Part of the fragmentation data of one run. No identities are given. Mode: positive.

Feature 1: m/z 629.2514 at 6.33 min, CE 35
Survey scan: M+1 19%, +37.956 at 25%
[314.842,369] [369.056,326] [399.046,244] [467.091,391] [509.104,263] [530.954,255] [544.573,242] [610.708,1000] [611.342,491] [612.154,251]

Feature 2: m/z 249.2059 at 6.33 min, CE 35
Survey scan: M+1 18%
[101.019,54] [115.151,249] [117.119,119] [173.074,1000] [174.878,81] [230.995,145]

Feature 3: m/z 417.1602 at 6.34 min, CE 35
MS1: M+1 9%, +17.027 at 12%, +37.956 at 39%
[162.900,117] [255.098,302] [308.230,157] [328.001,144] [328.870,316] [349.050,183] [357.050,104] [368.777,130] [381.172,107] [398.986,1000]

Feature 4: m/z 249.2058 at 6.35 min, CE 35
[101.067,49] [117.019,134] [173.072,1000] [175.046,85] [203.080,24] [231.063,137]

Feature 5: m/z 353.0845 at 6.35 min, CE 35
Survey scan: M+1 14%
[191.162,126] [261.284,134] [262.933,140] [272.093,138] [277.137,186] [307.031,574] [308.027,1000] [317.139,147] [335.265,597] [337.112,470]

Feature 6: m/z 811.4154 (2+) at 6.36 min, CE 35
[666.089,130] [679.781,262] [680.524,289] [722.613,111] [736.570,1000] [737.448,171] [788.083,200] [793.169,73] [1164.570,158] [1165.557,98]

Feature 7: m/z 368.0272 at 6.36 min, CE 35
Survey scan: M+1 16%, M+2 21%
[260.082,458] [271.839,394] [276.138,228] [278.046,638] [290.081,264] [302.090,200] [303.977,626] [307.998,401] [324.074,265] [350.148,1000]

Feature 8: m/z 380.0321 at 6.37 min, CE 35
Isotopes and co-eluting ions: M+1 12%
[311.938,1000]

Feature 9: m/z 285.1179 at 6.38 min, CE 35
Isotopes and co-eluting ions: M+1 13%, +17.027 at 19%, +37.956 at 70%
[123.070,1000] [125.073,343] [197.118,504] [223.126,949] [225.260,214] [243.237,630] [248.969,355] [266.211,188] [267.177,851] [269.057,656]

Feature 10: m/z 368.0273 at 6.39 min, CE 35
[259.964,250] [272.090,187] [278.148,279] [287.999,170] [290.009,301] [304.085,462] [305.972,107] [308.024,322] [324.373,266] [349.788,1000]

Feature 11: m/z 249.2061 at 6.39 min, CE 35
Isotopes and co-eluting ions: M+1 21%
[101.065,67] [115.074,329] [117.020,118] [173.097,1000] [175.220,66] [191.074,21] [203.070,28] [231.016,116]

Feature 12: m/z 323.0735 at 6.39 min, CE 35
[116.152,59] [159.037,53] [177.141,1000] [219.216,387] [263.204,88] [269.133,143] [277.012,51] [281.810,45] [287.071,43] [305.204,254]

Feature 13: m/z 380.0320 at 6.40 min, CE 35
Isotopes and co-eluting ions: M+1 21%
[311.930,1000]

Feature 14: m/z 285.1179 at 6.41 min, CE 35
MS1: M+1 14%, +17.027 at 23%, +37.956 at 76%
[123.087,925] [124.970,261] [155.054,250] [161.021,303] [197.207,292] [223.035,1000] [224.784,305] [243.098,421] [267.106,642] [269.004,777]

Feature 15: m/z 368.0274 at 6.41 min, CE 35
[253.194,163] [278.038,368] [287.983,227] [289.941,245] [304.121,887] [307.967,526] [321.937,276] [324.252,169] [349.109,211] [350.033,1000]

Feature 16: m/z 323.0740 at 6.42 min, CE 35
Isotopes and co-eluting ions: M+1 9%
[116.113,393] [177.116,1000] [183.084,93] [201.151,330] [203.010,107] [219.090,553] [263.158,101] [269.144,118] [287.111,193] [305.240,530]

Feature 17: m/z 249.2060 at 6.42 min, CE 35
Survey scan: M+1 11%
[101.077,60] [115.067,317] [117.155,88] [173.028,1000] [175.062,74] [231.100,109]

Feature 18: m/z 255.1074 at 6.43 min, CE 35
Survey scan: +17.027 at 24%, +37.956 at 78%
[93.078,575] [144.940,97] [163.079,1000] [167.073,24] [171.113,110] [195.132,32] [199.158,39] [208.984,26] [237.195,277] [238.243,23]

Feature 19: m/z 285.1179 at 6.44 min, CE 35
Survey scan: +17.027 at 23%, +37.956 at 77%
[105.092,214] [123.155,632] [197.182,524] [222.918,1000] [225.054,171] [239.043,152] [243.175,371] [253.074,326] [267.240,558] [269.114,979]

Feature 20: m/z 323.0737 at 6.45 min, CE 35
[116.061,1000] [158.938,37] [177.137,541] [201.110,60] [219.147,242] [263.100,48] [277.144,41] [279.283,49] [287.014,31] [305.068,167]

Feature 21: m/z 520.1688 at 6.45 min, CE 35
[178.124,1000] [281.079,45] [282.043,54] [348.181,26] [357.016,34] [357.794,108] [362.397,25] [502.204,33] [503.792,50]

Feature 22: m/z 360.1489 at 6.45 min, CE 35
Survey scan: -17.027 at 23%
[127.168,63] [180.135,84] [198.023,49] [277.024,60] [289.035,170] [306.821,96] [324.205,219] [324.852,1000] [342.118,121] [342.884,716]

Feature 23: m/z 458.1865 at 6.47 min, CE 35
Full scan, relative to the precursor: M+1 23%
[278.074,948] [289.347,221] [385.234,514] [440.120,366] [441.105,1000]

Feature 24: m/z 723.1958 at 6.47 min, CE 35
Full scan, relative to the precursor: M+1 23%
[275.189,186] [381.081,711] [396.857,572] [501.018,231] [517.384,549] [542.541,161] [561.063,1000] [608.113,461] [662.148,295] [699.581,369]

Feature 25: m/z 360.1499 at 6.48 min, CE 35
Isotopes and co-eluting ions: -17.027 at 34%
[127.135,47] [163.040,43] [180.167,54] [198.000,44] [258.793,46] [288.977,189] [307.125,77] [324.188,271] [324.988,1000] [342.709,858]

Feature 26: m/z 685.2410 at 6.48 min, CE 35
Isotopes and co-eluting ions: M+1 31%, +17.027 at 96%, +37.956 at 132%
[280.237,559] [340.979,855] [428.845,267] [430.138,414] [475.115,215] [505.759,134] [541.476,431] [542.515,222] [625.223,364] [668.262,1000]

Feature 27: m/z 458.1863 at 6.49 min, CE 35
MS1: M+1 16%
[245.043,387] [295.928,1000] [322.085,987] [413.102,699]

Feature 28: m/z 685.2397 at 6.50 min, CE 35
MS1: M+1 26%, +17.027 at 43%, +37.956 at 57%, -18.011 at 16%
[341.909,831] [355.046,666] [429.041,631] [430.063,1000] [504.912,546] [639.462,404] [641.362,304] [648.975,985] [668.492,933] [669.195,758]

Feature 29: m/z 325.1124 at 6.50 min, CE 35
[127.162,124] [145.000,154] [162.877,229] [252.944,113] [259.045,102] [268.203,805] [269.255,160] [270.974,332] [288.143,171] [289.000,1000]

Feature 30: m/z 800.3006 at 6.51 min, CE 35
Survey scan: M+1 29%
[278.091,219] [325.192,1000] [458.042,119] [567.272,505] [665.851,259]

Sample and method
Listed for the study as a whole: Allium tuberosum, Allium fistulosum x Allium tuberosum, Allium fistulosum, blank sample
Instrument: LTQ-FT (Thermo Fisher Scientific)
Sample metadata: cultivar: Kinumidori; tissue: leaf; organism: Allium tuberosum
Title: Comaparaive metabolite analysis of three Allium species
